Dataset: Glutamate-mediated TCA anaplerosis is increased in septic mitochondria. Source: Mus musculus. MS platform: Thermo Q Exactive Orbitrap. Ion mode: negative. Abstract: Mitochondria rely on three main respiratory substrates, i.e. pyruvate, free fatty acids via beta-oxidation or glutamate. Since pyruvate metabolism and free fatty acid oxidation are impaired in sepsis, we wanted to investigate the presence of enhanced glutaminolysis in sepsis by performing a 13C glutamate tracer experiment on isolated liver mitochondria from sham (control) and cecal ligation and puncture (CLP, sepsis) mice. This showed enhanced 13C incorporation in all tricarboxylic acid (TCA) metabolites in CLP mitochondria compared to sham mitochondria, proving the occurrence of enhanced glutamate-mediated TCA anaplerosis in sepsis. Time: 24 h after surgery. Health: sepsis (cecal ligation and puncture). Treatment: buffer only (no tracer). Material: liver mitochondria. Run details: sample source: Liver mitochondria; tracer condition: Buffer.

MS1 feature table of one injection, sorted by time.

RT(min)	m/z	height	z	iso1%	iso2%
1.81	425.087	2.5e5	-	-	-
1.82	114.056	5.5e5	-	-	-
1.82	423.113	5.1e5	1	22	-
1.82	832.274	2.0e5	-	-	-
1.83	179.015	1.4e6	-	-	-
1.83	914.275	2.7e5	1	41	-
1.84	79.957	1.3e6	-	-	-
1.84	211.065	5.4e5	-	-	-
1.84	178.958	1.6e6	-	-	-
1.84	87.045	8.3e5	-	-	-
1.84	134.048	6.3e5	-	-	-
1.84	632.186	3.5e5	1	27	-
1.85	212.076	4.6e6	-	-	-
1.85	221.025	2.8e6	1	8	36
1.85	181.010	2.7e6	1	5	21
1.85	116.072	5.5e5	-	-	-
1.85	401.121	2.5e5	-	-	-
1.86	140.995	4.0e5	-	-	-
1.86	781.234	2.4e5	-	-	-
1.88	102.976	2.2e6	-	-	-
1.88	94.030	7.1e5	-	-	-
1.88	105.038	6.7e5	-	-	-
1.88	166.995	3.5e5	-	-	-
1.88	192.974	2.8e5	-	-	-
1.89	121.030	7.7e5	-	-	-
1.89	263.036	4.0e5	-	-	-
1.91	142.991	4.7e5	-	-	-
1.96	89.025	5.5e5	-	-	-
1.96	164.999	3.1e5	-	-	-
1.96	267.147	2.9e5	1	18	-
1.99	75.917	2.4e5	-	-	-
2.02	179.015	2.0e6	-	-	-
2.02	121.030	8.3e5	-	-	-
2.02	148.044	6.2e5	-	-	-
2.02	89.025	5.7e5	-	-	-
2.02	207.010	5.1e5	-	-	-
2.02	203.105	3.2e5	-	-	-
2.02	139.000	3.2e5	-	-	-
2.02	232.976	2.5e5	-	-	-
2.02	291.990	2.2e5	-	-	-
2.03	114.056	6.5e5	-	-	-
2.03	159.030	3.6e5	-	-	-
2.03	258.988	1.8e5	-	-	-
2.05	256.992	2.1e5	-	-	-
2.07	387.116	2.5e6	1	13	-
2.07	377.087	2.1e6	1	12	33
2.07	892.293	1.3e6	1	38	11
2.07	483.135	1.1e6	-	-	-
2.07	490.162	7.8e5	1	18	-
2.07	404.106	7.7e5	-	-	-
2.07	423.114	5.0e5	-	-	-
2.07	417.127	5.0e5	-	-	-
2.07	765.227	4.2e5	-	-	-
2.07	433.122	3.3e5	-	-	-
2.07	743.246	3.3e5	-	-	-
2.07	719.202	2.6e5	-	-	-
2.07	415.111	2.3e5	-	-	-
2.07	429.127	2.1e5	-	-	-
2.13	417.139	7.6e5	1	15	-
2.14	249.979	3.2e5	-	-	-
2.16	208.061	5.2e5	-	-	-
2.18	141.017	2.7e6	-	-	-
2.21	244.131	3.8e5	-	-	-
2.23	258.147	3.2e5	-	-	-
2.34	130.088	2.7e6	-	-	-
2.38	141.017	3.0e6	-	-	-
2.48	221.025	1.3e6	-	-	-
2.48	173.094	3.0e5	-	-	-
2.52	135.032	1.9e5	-	-	-
2.56	141.017	3.0e6	-	-	-
2.59	131.091	6.8e5	1	3	-
2.59	208.060	3.6e5	-	-	-
2.64	472.206	3.6e5	-	-	-
2.69	180.067	1.3e6	-	-	-
2.77	361.143	1.8e5	1	16	-
2.80	452.136	1.0e6	1	17	5
2.80	243.063	6.0e5	1	11	-
2.83	141.017	2.9e6	-	-	-
2.86	212.091	6.0e5	1	10	-
2.90	141.017	3.1e6	-	-	-
2.91	187.109	1.3e6	1	8	-
2.93	151.026	1.9e6	1	7	-
2.94	360.099	4.9e5	-	-	-
2.97	151.027	2.4e6	-	-	-
2.97	217.120	8.8e5	1	10	-
2.98	173.094	2.3e5	-	-	-
3.24	217.004	1.1e6	-	-	-
3.24	148.041	8.9e5	-	-	-
3.24	122.025	7.9e5	1	7	-
3.24	322.188	2.4e5	-	-	-
3.30	127.015	8.2e5	-	-	-
3.30	89.025	5.4e5	-	-	-
3.30	174.114	2.0e5	-	-	-
3.31	141.017	4.3e6	1	4	-
3.31	159.103	1.0e6	1	9	-
3.31	99.009	2.8e5	-	-	-
3.36	94.030	6.9e5	1	6	-
3.36	146.025	4.6e5	-	-	-
3.36	208.061	2.9e5	-	-	-
3.37	201.026	3.7e5	-	-	-
3.42	242.081	2.0e5	-	-	-
3.51	156.013	7.1e5	-	-	-
3.51	202.988	1.9e5	-	-	-
3.56	99.009	2.8e5	-	-	-
3.57	141.017	4.2e6	-	-	-
3.57	162.020	3.6e5	-	-	-
3.62	214.182	2.3e5	-	-	-
3.64	127.002	7.4e5	-	-	-
3.64	140.108	7.1e5	-	-	-
3.64	244.131	3.8e5	-	-	-
3.65	116.929	1.9e5	-	-	-
3.66	262.167	2.1e5	-	-	-
3.67	209.071	1.7e6	1	11	5
3.68	156.103	9.4e5	-	-	-
3.68	372.072	2.2e5	1	12	-
3.69	79.957	2.5e6	-	-	-
3.69	276.053	4.5e5	1	9	-
3.70	209.063	2.3e6	-	-	-
3.72	79.957	4.6e6	-	-	-
3.72	208.060	2.7e6	-	-	-
3.72	141.017	1.6e6	-	-	-
3.72	670.174	3.3e5	-	-	-
3.73	102.976	1.7e6	-	-	-
3.74	156.103	9.1e5	-	-	-
3.74	134.048	3.7e5	-	-	-
3.75	159.103	4.9e5	-	-	-
3.75	417.122	2.0e5	-	-	-
3.77	140.108	7.7e5	-	-	-
3.79	156.013	6.1e5	-	-	-
3.80	159.103	6.9e5	-	-	-
3.80	127.015	4.9e5	-	-	-
3.81	81.953	2.3e5	-	-	-
3.82	105.038	6.0e5	-	-	-
3.82	207.193	1.9e5	-	-	-
3.83	93.973	4.2e5	-	-	-
3.85	79.956	7.6e5	-	-	-
3.87	209.066	2.6e6	-	-	-
3.87	156.013	7.2e5	-	-	-
3.87	206.050	6.9e5	1	15	-
3.87	208.034	2.5e5	-	-	-
3.88	222.045	4.8e5	-	-	-
3.88	417.127	3.2e5	-	-	-
3.89	134.047	4.1e5	-	-	-
3.90	208.052	4.5e5	-	-	-
3.90	208.035	3.3e5	-	-	-
3.90	208.092	2.9e5	-	-	-
3.90	207.982	1.9e5	-	-	-
3.91	208.078	7.3e5	-	-	-
3.91	206.050	7.3e5	1	14	-
3.92	417.124	2.9e5	-	-	-
3.93	156.103	9.5e5	-	-	-
3.93	441.116	4.2e5	-	-	-
3.93	207.194	2.6e5	-	-	-
3.93	211.058	2.4e5	-	-	-
3.93	455.095	2.0e5	-	-	-
3.94	208.072	4.3e6	-	-	-
3.94	546.291	2.7e6	1	28	5
3.94	419.143	7.7e5	-	-	-
3.94	93.972	6.4e5	-	-	-
3.94	121.030	6.2e5	-	-	-
3.94	206.050	6.2e5	-	-	-
3.94	127.015	5.5e5	-	-	-
3.94	81.953	4.1e5	-	-	-
3.94	292.043	3.1e5	-	-	-
3.94	224.060	2.4e5	-	-	-
3.95	440.124	7.2e5	1	14	-
3.95	159.103	6.7e5	-	-	-
3.96	80.965	2.3e5	-	-	-
3.96	208.474	2.2e5	-	-	-
3.98	211.073	5.2e5	-	-	-
3.98	212.065	3.5e5	-	-	-
3.98	238.040	2.3e5	-	-	-
3.99	209.073	7.1e5	-	-	-
3.99	548.286	2.5e5	-	-	-
3.99	208.942	2.3e5	-	-	-
3.99	366.055	2.1e5	-	-	-
4.00	207.659	2.3e5	-	-	-
4.01	439.121	4.2e6	-	-	-
4.01	206.050	9.3e5	-	-	-
4.01	148.041	9.0e5	-	-	-
4.01	222.045	6.9e5	-	-	-
4.01	93.972	5.9e5	-	-	-
4.01	307.991	3.9e5	-	-	-
4.02	420.138	6.5e5	1	17	-
4.02	161.046	3.4e5	-	-	-
4.03	417.124	3.8e5	-	-	-
4.06	206.050	7.8e5	-	-	-
4.06	208.108	2.3e5	-	-	-
4.07	210.065	6.4e5	-	-	-
4.07	207.986	4.4e5	-	-	-
4.08	140.108	8.2e5	-	-	-
4.08	208.146	4.5e5	-	-	-
4.08	208.034	2.8e5	-	-	-
4.08	157.124	2.3e5	-	-	-
4.08	207.659	1.9e5	-	-	-
4.09	208.091	3.4e5	-	-	-
4.10	209.064	4.2e5	-	-	-
4.11	89.025	4.4e5	-	-	-
4.11	417.127	2.9e5	-	-	-
4.11	417.133	2.3e5	-	-	-
4.12	114.056	6.2e5	-	-	-
4.12	87.045	1.0e6	-	-	-
4.13	75.009	8.4e5	-	-	-
4.13	94.030	6.4e5	-	-	-
4.13	121.030	5.5e5	-	-	-
4.13	103.040	5.2e5	-	-	-
4.15	208.147	3.5e5	-	-	-
4.18	290.069	2.6e6	-	-	-
4.18	618.348	3.0e5	1	30	-
4.19	156.103	9.5e5	-	-	-
4.19	148.041	8.8e5	-	-	-
4.19	201.026	2.8e5	-	-	-
4.19	208.146	2.1e5	-	-	-
4.20	156.013	7.4e5	1	9	6
4.20	93.973	2.6e5	-	-	-
4.22	103.040	6.2e5	-	-	-
4.22	122.025	6.2e5	-	-	-
4.22	670.174	3.5e5	-	-	-
4.23	476.148	4.1e5	1	20	-
4.23	426.193	2.5e5	1	19	-
4.25	267.074	1.1e6	-	-	-
4.26	141.017	3.8e6	-	-	-
4.26	290.069	3.3e6	1	10	6
4.26	121.030	6.5e5	-	-	-
4.27	217.004	1.1e6	-	-	-
4.27	301.132	2.1e5	-	-	-
4.29	276.053	8.6e5	1	10	-
4.29	372.072	4.8e5	1	11	-
4.29	358.056	1.9e5	-	-	-
4.31	217.120	1.1e6	1	9	-
4.31	266.024	2.2e5	-	-	-
4.34	148.041	9.2e5	-	-	-
4.35	341.110	7.7e5	-	-	-
4.40	267.100	4.5e5	1	14	-
4.40	113.025	2.4e5	-	-	-
4.46	401.132	4.3e5	-	-	-
4.46	221.068	2.2e5	-	-	-
4.48	119.035	1.8e5	-	-	-
4.50	161.046	4.1e5	-	-	-
4.61	259.150	2.4e5	-	-	-
4.64	258.147	2.1e6	-	-	-
4.78	267.147	2.5e5	1	14	-
4.81	282.085	1.9e5	1	12	-
4.95	308.126	3.2e5	-	-	-
4.99	249.092	3.7e5	-	-	-
5.04	219.082	4.0e5	-	-	-
5.06	267.100	2.3e5	1	14	-
5.06	119.035	1.8e5	-	-	-
5.11	237.089	3.8e5	1	12	-
5.17	208.066	3.4e6	-	-	-
5.17	156.013	7.7e5	1	6	-
5.18	281.115	9.5e5	1	14	-
5.18	214.016	6.3e5	1	5	-
5.18	219.082	4.0e5	-	-	-
5.18	251.105	3.8e5	-	-	-
5.23	208.066	3.1e6	-	-	-
5.26	119.035	1.8e5	-	-	-
5.28	187.109	3.5e6	-	-	-
5.28	113.025	2.1e5	-	-	-
5.29	119.035	1.9e5	-	-	-
5.36	313.139	3.6e5	1	17	-
5.37	231.136	4.2e6	1	11	1
5.37	283.129	7.6e5	1	11	-
5.37	269.113	4.3e5	1	13	-
5.37	299.124	3.5e5	-	-	-
5.37	188.113	3.2e5	-	-	-
5.37	143.119	2.3e5	-	-	-
5.38	258.147	1.3e6	1	13	-
5.38	157.135	2.3e5	-	-	-
5.38	130.088	2.1e5	-	-	-
5.38	179.015	1.9e5	-	-	-
5.39	395.159	1.9e5	1	18	-
5.41	119.035	2.0e5	-	-	-
5.42	217.120	2.7e6	1	10	-
5.44	528.187	3.7e5	-	-	-
5.48	208.066	2.4e6	-	-	-
5.48	249.979	2.6e5	-	-	-
5.49	221.026	2.0e5	-	-	-
5.52	181.010	3.5e5	-	-	-
5.53	164.072	3.6e6	-	-	-
5.55	112.052	3.5e5	-	-	-
5.55	245.115	2.0e5	-	-	-
5.59	208.066	2.3e6	-	-	-
5.59	147.046	6.1e5	-	-	-
5.59	119.035	2.2e5	-	-	-
5.61	330.095	3.1e5	1	15	-
5.63	246.076	3.6e6	1	13	-
5.63	165.075	1.9e6	1	4	-
5.63	147.046	1.1e6	1	10	-
5.63	351.134	6.9e5	1	17	-
5.63	232.060	6.5e5	1	11	-
5.63	328.079	4.4e5	1	16	-
5.63	322.062	2.9e5	1	15	-
5.63	347.271	2.7e5	1	21	-
5.64	222.031	2.2e5	-	-	-
5.65	203.068	9.8e5	1	9	-
5.67	315.168	2.7e5	1	16	-
5.69	213.125	2.5e5	-	-	-
5.72	119.035	2.1e5	-	-	-
5.74	326.134	2.0e5	1	15	-
5.74	189.052	1.9e5	-	-	-
5.76	244.131	1.6e6	1	10	-
5.77	217.004	2.2e6	-	-	-
5.77	208.066	2.1e6	-	-	-
5.78	160.062	3.8e5	-	-	-
5.78	182.044	2.4e5	-	-	-
5.82	313.139	2.0e5	-	-	-
5.83	208.066	1.8e6	-	-	-
5.83	231.136	1.5e6	1	12	-
5.83	187.109	2.9e5	1	9	-
5.83	113.025	2.5e5	-	-	-
5.83	119.035	2.2e5	-	-	-
5.87	291.009	1.9e5	-	-	-
5.90	217.084	1.9e6	1	9	-
5.90	239.066	3.1e5	-	-	-
5.91	215.141	2.5e6	1	11	-
5.91	203.068	8.6e5	1	7	-
5.91	297.144	2.5e5	1	12	-
6.00	208.066	1.7e6	-	-	-
6.01	151.063	3.4e5	-	-	-
6.01	163.004	2.5e5	-	-	-
6.04	261.077	7.0e5	-	-	-
6.04	255.060	2.3e5	-	-	-
6.05	179.074	2.5e6	-	-	-
6.05	112.098	1.9e6	-	-	-
6.05	233.079	8.5e5	1	8	-
6.05	239.095	7.4e5	-	-	-
6.05	178.067	3.3e5	-	-	-
6.06	138.075	9.9e5	-	-	-
6.06	139.081	8.4e5	-	-	-
6.06	219.063	7.8e5	1	10	-
6.06	337.173	3.7e5	-	-	-
6.06	156.088	3.7e5	1	19	-
6.06	137.068	2.9e5	-	-	-
6.07	156.085	1.6e6	-	-	-
6.07	133.052	4.3e5	-	-	-
6.07	155.079	3.2e5	-	-	-
6.07	111.092	2.6e5	-	-	-
6.08	326.127	8.4e5	1	6	-
6.08	348.109	2.8e5	-	-	-
6.09	128.036	2.7e6	1	6	-
6.09	151.063	2.4e6	-	-	-
6.09	337.064	3.0e5	1	11	-
6.10	156.103	1.5e6	1	9	-
6.10	320.099	2.2e5	-	-	-
6.11	168.028	3.3e6	1	5	-
6.11	102.056	1.5e6	1	3	-
6.11	315.082	8.2e5	1	9	-
6.11	173.045	4.9e5	-	-	-
6.11	289.116	2.8e5	1	12	-
6.12	228.050	8.3e5	1	7	-
6.12	244.015	2.7e5	-	-	-
6.13	250.032	9.2e5	1	7	-
6.14	274.106	1.4e6	1	11	-
6.15	259.131	5.4e5	1	12	-
6.18	278.116	4.1e5	-	-	-
6.25	119.035	2.7e5	-	-	-
6.27	217.004	2.7e6	-	-	-
6.28	260.090	2.8e6	1	9	-
6.30	282.072	4.4e5	1	10	-
6.30	383.116	4.2e5	1	16	-
6.31	217.004	2.6e6	-	-	-
6.32	225.050	5.5e5	-	-	-
6.33	132.031	1.6e6	-	-	-
6.33	203.068	6.8e5	1	8	-
6.33	185.057	6.0e5	1	8	-
6.36	280.178	2.9e5	-	-	-
6.37	371.195	6.9e5	1	18	-
6.40	132.031	2.9e6	-	-	-
6.41	167.022	2.5e5	-	-	-
6.42	322.188	5.5e5	1	18	-
6.43	243.100	2.8e5	1	11	-
6.48	233.079	1.2e6	1	8	-
6.49	132.031	3.9e6	1	5	-
6.52	214.034	4.2e5	-	-	-
6.52	287.051	1.9e5	-	-	-
6.53	132.031	4.4e6	1	4	1
6.54	236.016	7.4e5	1	6	-
6.54	119.035	3.1e5	-	-	-
6.56	88.041	2.7e5	-	-	-
6.58	247.094	1.3e6	1	10	-
6.59	132.031	3.5e6	-	-	-
6.60	274.106	5.8e5	1	12	-
6.62	154.013	1.1e6	-	-	-
6.63	114.020	2.5e5	-	-	-
6.66	211.034	4.0e5	-	-	-
6.66	171.042	3.0e5	-	-	-
6.66	119.035	2.8e5	-	-	-
6.72	415.064	1.9e5	-	-	-
6.74	333.060	2.7e6	1	10	-
6.74	299.007	5.3e5	-	-	-
6.77	217.084	6.0e5	1	10	-
6.78	119.035	3.0e5	-	-	-
6.78	239.066	2.9e5	-	-	-
6.84	132.067	2.3e5	-	-	-
6.85	202.988	3.9e5	-	-	-
6.85	98.061	2.4e5	-	-	-
6.86	333.108	3.0e5	1	15	-
6.87	251.105	3.2e6	1	14	-
6.87	127.015	1.4e6	-	-	-
